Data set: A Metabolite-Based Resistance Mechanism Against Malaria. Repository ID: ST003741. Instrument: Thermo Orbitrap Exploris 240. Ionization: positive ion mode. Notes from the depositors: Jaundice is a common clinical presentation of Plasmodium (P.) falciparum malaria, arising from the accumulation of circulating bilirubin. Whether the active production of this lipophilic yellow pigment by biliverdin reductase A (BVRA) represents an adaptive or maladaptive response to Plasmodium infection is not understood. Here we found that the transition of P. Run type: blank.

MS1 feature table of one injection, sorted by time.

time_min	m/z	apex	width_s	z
0.41	192.976	1.2e4	25	-
0.41	382.243	1.2e4	35	-
0.41	339.345	1.1e4	9	-
0.41	170.129	1.1e4	16	-
0.41	123.080	9.8e3	9	-
0.41	299.269	9.8e3	18	-
0.41	341.316	9.7e3	6	-
0.43	431.384	1.2e4	12	-
0.43	496.384	1.1e4	19	-
0.43	327.381	1.0e4	12	-
0.43	195.138	1.0e4	31	-
0.43	284.178	1.0e4	7	-
0.44	216.159	1.2e4	12	-
0.44	568.386	1.0e4	10	-
0.46	103.131	1.2e4	33	-
0.46	211.144	1.2e4	36	-
0.46	354.284	9.9e3	21	-
0.46	448.290	9.9e3	10	-
0.46	144.102	9.7e3	6	-
0.47	117.102	1.4e4	41	-
0.47	310.230	1.2e4	39	-
0.47	425.287	1.2e4	38	-
0.47	446.259	1.0e4	10	-
0.47	410.274	9.7e3	8	-
0.49	305.268	1.0e4	6	-
0.50	210.112	1.7e4	38	-
0.50	287.146	1.6e4	39	-
0.50	176.952	1.3e4	22	-
0.50	398.274	1.2e4	21	-
0.50	349.294	1.0e4	12	-
0.50	833.240	1.0e4	15	-
0.50	163.133	9.9e3	19	-
0.52	139.050	3.6e4	46	-
0.52	494.811	1.1e4	10	-
0.52	197.128	9.7e3	12	-
0.53	145.133	1.5e4	39	-
0.53	281.195	1.3e4	42	-
0.53	322.186	1.2e4	29	-
0.53	326.217	1.1e4	16	-
0.55	372.347	1.1e4	28	-
0.55	236.164	1.0e4	6	-
0.55	268.227	1.0e4	8	-
0.55	321.227	9.9e3	16	-
0.57	229.272	1.3e4	40	-
0.57	145.097	1.1e4	5	-
0.57	180.138	1.1e4	12	-
0.57	169.097	1.1e4	8	-
0.57	206.138	9.7e3	30	-
0.58	296.170	1.5e4	37	-
0.58	158.117	1.3e4	19	-
0.58	225.126	1.2e4	13	-
0.58	186.112	1.1e4	13	-
0.60	568.386	1.4e4	8	-
0.60	284.331	1.3e4	37	-
0.60	354.311	1.0e4	12	-
0.60	312.253	1.0e4	7	-
0.61	95.060	1.0e4	8	-
0.61	410.274	1.0e4	4	-
0.64	524.862	1.4e4	10	-
0.64	477.309	1.2e4	7	-
0.64	366.284	1.1e4	18	-
0.66	75.055	1.5e4	41	-
0.66	408.259	1.3e4	28	-
0.66	431.384	1.3e4	7	-
0.66	250.177	1.3e4	8	-
0.66	230.247	1.2e4	41	-
0.66	135.080	1.1e4	26	-
0.67	252.188	1.5e4	42	-
0.67	144.138	1.0e4	34	-
0.67	332.348	9.9e3	5	-
0.67	81.045	9.7e3	7	-
0.69	277.104	1.2e4	38	-
0.72	656.225	7.2e4	4	-
0.72	582.206	7.1e4	5	-
0.72	223.063	5.2e4	4	-
0.72	685.435	5.2e4	5	-
0.72	850.250	4.5e4	4	-
0.72	730.244	4.3e4	4	-
0.73	425.214	5.3e4	5	-
0.73	530.347	4.7e4	4	-
0.73	445.119	4.6e4	4	-
0.73	444.310	4.0e4	5	-
0.75	702.535	7.5e4	6	1
0.75	542.389	7.2e4	5	-
0.75	356.279	7.1e4	6	-
0.75	776.572	6.6e4	5	-
0.75	466.410	5.5e4	5	-
0.75	716.551	5.1e4	6	-
0.75	282.279	5.0e4	6	-
0.75	746.562	4.8e4	4	-
0.75	470.350	4.6e4	5	-
0.75	576.410	4.5e4	4	-
0.75	392.373	4.3e4	8	-
0.75	314.269	4.2e4	5	-
0.75	507.368	4.0e4	5	-
0.75	510.436	3.9e4	5	-
0.75	392.337	3.7e4	4	-
0.75	502.315	3.4e4	4	-
0.75	480.425	3.1e4	4	-
0.75	554.462	3.0e4	5	-
